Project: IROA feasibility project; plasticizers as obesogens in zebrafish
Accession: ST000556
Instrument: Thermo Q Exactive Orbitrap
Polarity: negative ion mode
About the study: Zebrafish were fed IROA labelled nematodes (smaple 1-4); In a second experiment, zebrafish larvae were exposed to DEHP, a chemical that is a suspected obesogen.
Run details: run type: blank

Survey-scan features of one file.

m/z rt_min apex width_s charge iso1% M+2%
870.542 13.70 8.7e3 7 - - -
253.083 13.72 8.4e3 2 - - -
90.998 13.73 1.9e4 2 - - -
112.998 13.74 5.0e4 5 - - -
419.303 13.74 1.8e4 2 1 15 -
896.570 13.75 8.5e3 6 1 30 -
297.244 13.76 9.9e3 3 - - -
870.556 13.76 8.6e3 3 - - -
271.228 13.78 2.8e4 2 1 18 -
222.077 13.79 2.3e4 3 - - -
870.543 13.79 8.8e3 3 - - -
337.205 13.83 3.7e4 3 1 24 -
92.007 13.83 7.4e4 12 - - -
112.998 13.83 4.8e4 2 - - -
112.989 13.85 5.9e4 1 - - -
269.213 13.85 1.4e4 3 - - -
285.243 13.86 1.1e4 3 - - -
277.181 13.86 1.1e4 4 1 23 -
419.303 13.88 1.7e4 3 1 29 -
870.544 13.88 8.9e3 9 - - -
512.879 13.88 8.6e3 3 - - -
92.007 13.90 7.9e4 6 - - -
211.046 13.90 4.0e4 3 - - -
387.098 13.90 2.5e4 3 1 35 21
166.040 13.90 6.6e4 3 1 8 -
167.037 13.90 5.2e4 3 - - -
423.074 13.90 4.7e4 3 1 35 59
93.008 13.90 3.5e4 26 - - -
433.103 13.90 2.9e4 3 1 29 23
149.009 13.91 1.3e4 3 - - -
243.196 13.91 1.7e4 2 - - -
297.244 13.92 2.7e4 3 1 23 -
313.239 13.92 2.1e4 3 1 13 -
233.155 13.93 3.1e4 3 1 23 -
339.199 13.93 4.0e4 15 1 25 -
269.212 13.93 1.1e4 3 - - -
381.232 13.94 3.3e4 3 1 22 -
852.578 13.94 9.1e3 5 - - -
84.009 13.94 9.2e3 6 - - -
181.977 13.95 9.4e3 12 - - -
255.197 13.96 9.1e3 3 - - -
271.228 13.97 3.4e4 3 1 14 -
896.558 13.97 9.2e3 8 - - -
646.858 13.97 1.1e4 18 - - -
257.131 13.98 6.2e4 3 1 17 31
267.161 13.98 1.0e4 2 - - -
112.989 13.98 5.4e4 3 - - -
425.258 14.00 1.8e4 3 1 16 -
730.178 14.00 8.6e3 10 - - -
307.194 14.01 2.4e4 4 1 19 -
241.181 14.01 1.1e4 2 - - -
719.150 14.01 9.5e3 14 - - -
122.036 14.01 1.2e4 3 - - -
121.052 14.01 9.7e3 1 - - -
148.052 14.01 9.5e3 1 - - -
107.044 14.01 9.2e3 1 - - -
291.160 14.02 2.8e4 3 1 25 -
469.284 14.02 8.4e3 2 - - -
171.067 14.04 9.7e3 2 - - -
721.148 14.04 9.1e3 9 - - -
83.036 14.04 2.1e4 27 - - -
269.212 14.04 1.8e4 3 - - -
896.557 14.04 9.3e3 3 - - -
333.937 14.04 8.6e3 11 - - -
297.244 14.05 1.9e4 3 1 22 -
212.980 14.05 8.5e3 8 - - -
285.243 14.05 9.8e3 3 - - -
267.196 14.06 9.3e3 3 - - -
896.569 14.07 9.0e3 2 - - -
207.139 14.07 1.8e4 3 - - -
426.924 14.07 1.4e4 67 - - -
208.147 14.07 1.1e4 2 - - -
233.155 14.07 1.0e4 4 - - -
131.036 14.08 8.9e3 2 - - -
90.998 14.08 2.0e4 2 - - -
729.177 14.08 1.2e4 16 - - -
112.015 14.09 9.8e3 10 - - -
151.038 14.09 9.3e3 1 - - -
92.007 14.11 8.0e4 9 - - -
568.839 14.11 9.6e3 2 - - -
91.030 14.12 2.0e4 6 - - -
92.025 14.12 8.1e4 40 - - -
297.244 14.14 1.3e4 3 - - -
247.170 14.14 3.6e4 3 1 16 -
293.213 14.14 1.1e4 3 - - -
361.205 14.16 7.1e4 3 1 22 -
429.193 14.16 1.3e4 2 - - -
120.996 14.16 4.7e4 3 - - -
299.259 14.17 4.8e4 5 - - -
269.212 14.17 2.0e4 3 - - -
90.999 14.18 1.9e4 5 - - -
117.020 14.19 8.7e3 7 - - -
300.263 14.19 9.7e3 5 - - -
271.228 14.20 6.0e4 3 1 18 -
83.036 14.20 1.7e4 5 - - -
630.885 14.20 8.7e3 7 - - -
93.007 14.20 2.9e4 1 - - -
112.998 14.21 4.6e4 4 - - -
277.181 14.21 9.9e3 3 - - -
82.971 14.24 1.5e4 43 - - -
265.127 14.24 2.4e4 2 1 11 -
165.019 14.24 8.4e3 8 - - -
896.562 14.25 1.2e4 11 - - -
239.059 14.26 5.6e4 26 - - -
187.097 14.27 1.1e4 9 - - -
870.548 14.27 1.3e4 21 - - -
339.199 14.28 2.4e4 7 1 26 -
351.221 14.28 2.2e4 3 - - -
367.247 14.28 1.3e4 3 - - -
88.988 14.30 9.5e3 1 - - -
269.212 14.32 2.1e4 3 - - -
293.213 14.32 1.1e4 3 - - -
896.570 14.33 9.1e3 4 - - -
92.007 14.34 7.1e4 3 - - -
83.036 14.37 1.9e4 7 - - -
395.246 14.37 1.1e4 2 - - -
291.159 14.37 2.0e4 3 1 21 -
112.979 14.38 2.2e4 10 - - -
212.980 14.39 8.6e3 17 - - -
327.253 14.40 8.6e3 2 - - -
277.145 14.40 9.8e3 2 - - -
90.998 14.41 1.8e4 5 - - -
896.559 14.41 1.1e4 5 - - -
192.928 14.41 1.4e4 88 - - -
92.007 14.42 6.9e4 7 - - -
194.988 14.42 9.1e3 5 - - -
92.025 14.43 8.1e4 5 - - -
230.900 14.43 9.9e3 30 - - -
829.652 14.44 9.2e3 3 - - -
870.555 14.44 1.1e4 3 - - -
92.928 14.45 2.0e4 52 - - -
826.558 14.45 1.0e4 10 - - -
435.236 14.46 1.0e4 3 - - -
367.247 14.46 3.7e4 2 1 21 -
112.998 14.46 4.6e4 2 - - -
321.209 14.47 2.3e4 4 1 21 -
870.544 14.47 1.2e4 4 - - -
112.989 14.50 5.1e4 2 - - -
896.570 14.50 1.2e4 7 - - -
295.228 14.50 9.3e3 3 - - -
286.943 14.51 3.6e4 2 1 13 80
896.560 14.51 1.3e4 3 - - -
257.211 14.52 9.6e3 3 - - -
269.213 14.53 2.1e4 3 1 13 -
102.949 14.55 2.1e4 265 - - -
283.227 14.55 9.4e3 3 - - -
394.890 14.56 1.5e4 169 - - -
249.186 14.56 3.3e4 2 1 24 -
83.036 14.58 1.8e4 47 - - -
367.247 14.58 2.7e4 3 1 22 -
435.236 14.59 1.0e4 2 - - -
92.007 14.59 6.8e4 12 - - -
199.171 14.59 1.1e4 2 - - -
305.177 14.60 1.5e4 11 - - -
295.228 14.61 3.4e4 3 1 24 -
345.132 14.61 1.1e4 3 - - -
82.971 14.61 1.3e4 14 - - -
277.144 14.62 4.9e4 3 1 20 -
91.022 14.62 9.5e3 3 - - -
166.040 14.64 9.0e3 1 - - -
112.998 14.65 4.4e4 5 - - -
459.164 14.66 2.0e4 4 - - -
535.179 14.66 1.4e4 25 - - -
896.570 14.67 1.3e4 8 - - -
138.988 14.68 1.0e4 7 - - -
299.201 14.68 8.4e3 3 - - -
297.244 14.69 3.0e4 8 - - -
869.180 14.70 8.6e3 7 - - -
333.221 14.70 1.1e4 2 - - -
113.035 14.71 9.2e3 6 - - -
283.227 14.71 8.8e3 3 - - -
146.924 14.72 2.1e4 94 - - -
93.007 14.73 3.1e4 17 - - -
144.943 14.73 1.0e4 42 - - -
299.259 14.74 6.6e4 3 1 23 -
295.228 14.74 1.2e4 3 - - -
384.862 14.75 1.1e4 4 - - -
258.916 14.75 2.2e4 250 - - -
535.167 14.75 1.7e4 2 1 34 -
87.008 14.75 1.5e4 42 - - -
297.186 14.76 2.6e4 2 1 25 -
897.564 14.77 9.7e3 13 - - -
366.874 14.78 8.5e3 15 - - -
126.881 14.79 2.1e4 109 - - -
868.184 14.79 8.5e3 5 - - -
333.220 14.81 1.0e4 3 - - -
269.212 14.81 2.8e4 3 1 10 -
646.858 14.81 8.8e3 2 - - -
224.028 14.82 2.1e4 3 - - -
316.874 14.82 8.6e3 4 - - -
497.091 14.82 4.1e4 3 1 40 62
285.065 14.82 1.9e4 3 1 25 -
211.046 14.82 1.8e4 3 - - -
507.122 14.83 4.1e4 3 1 41 36
225.025 14.83 1.4e4 2 - - -
166.040 14.83 2.2e4 3 - - -
877.220 14.83 1.4e4 22 - - -
829.652 14.83 9.8e3 9 - - -
91.022 14.84 1.7e4 16 - - -
345.185 14.84 4.9e4 2 1 32 -
